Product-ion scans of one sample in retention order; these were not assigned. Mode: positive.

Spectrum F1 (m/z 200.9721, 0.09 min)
Ion m/z      Int.
55.9347      11.3
63.9008      8.3
86.0171      8.0
102.9480     9.3
125.9608     9.8
126.8933     7.8
128.9506     51.9
131.9739     34.6
135.9449     16.2
146.9612     38.6
149.9843     13.4
153.9583     17.0
155.9748     100.0
158.9613     14.0
159.9465     16.9
177.9565     72.5
177.9792     13.9
200.9708     15.4

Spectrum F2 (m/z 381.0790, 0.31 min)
Ion m/z      Int.
70.0654      5.5
72.0809      3.2
84.0808      7.0
110.0715     7.3
116.0704     3.6
116.9865     3.2
154.0837     5.5
156.0767     3.0
173.0126     6.3
204.0170     4.3
222.0301     3.7
250.0208     3.1
280.9908     3.5
381.0788     100.0

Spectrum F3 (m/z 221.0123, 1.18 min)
Ion m/z      Int.
58.0656      9.9
70.0655      11.0
72.0812      11.7
90.0545      16.1
136.0753     12.1
149.0601     23.1
161.0598     12.1
161.0951     10.8
175.0870     22.9
202.1051     12.4
221.0129     100.0

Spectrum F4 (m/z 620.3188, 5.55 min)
Ion m/z      Int.
230.0423     100.0
231.0456     4.0
413.2663     11.5
414.2695     1.2
620.3177     14.4

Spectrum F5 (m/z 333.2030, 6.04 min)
Ion m/z      Int.
67.0547      0.7
69.0700      0.6
71.0858      0.7
74.0599      0.7
93.0696      0.6
95.0857      1.0
107.0847     0.9
133.9583     0.7
151.1115     0.6
189.0057     0.8
333.2032     100.0

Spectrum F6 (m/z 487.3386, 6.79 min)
Ion m/z      Int.
121.1003     1.6
337.2712     31.0
338.2755     10.0
448.2596     1.3
487.3344     100.0

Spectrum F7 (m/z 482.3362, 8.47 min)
Ion m/z      Int.
53.1040      4.8
61.3140      5.8
63.8428      6.2
65.6780      5.4
68.3141      5.7
71.3481      5.7
80.4900      6.8
82.5256      6.5
87.5254      6.2
133.3974     6.7
319.2609     11.9
332.4684     8.1
482.3339     100.0

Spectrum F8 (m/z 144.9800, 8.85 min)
Ion m/z      Int.
62.9294      20.6
103.9555     10.4
121.9661     100.0
122.9694     1.2
144.9823     5.7

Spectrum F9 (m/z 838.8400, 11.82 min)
Ion m/z      Int.
90.9768      39.3
158.9641     54.4
226.9515     100.0
232.2571     3.8
362.9267     18.2
430.9116     12.8
633.8715     3.6

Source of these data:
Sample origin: Homo sapiens
Acquired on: Q Exactive
Preparation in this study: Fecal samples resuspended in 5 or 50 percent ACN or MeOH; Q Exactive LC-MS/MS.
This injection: extract: 50% methanol; material: feces
Study: Fecal characterization test dataset
Tags: feces
Accession: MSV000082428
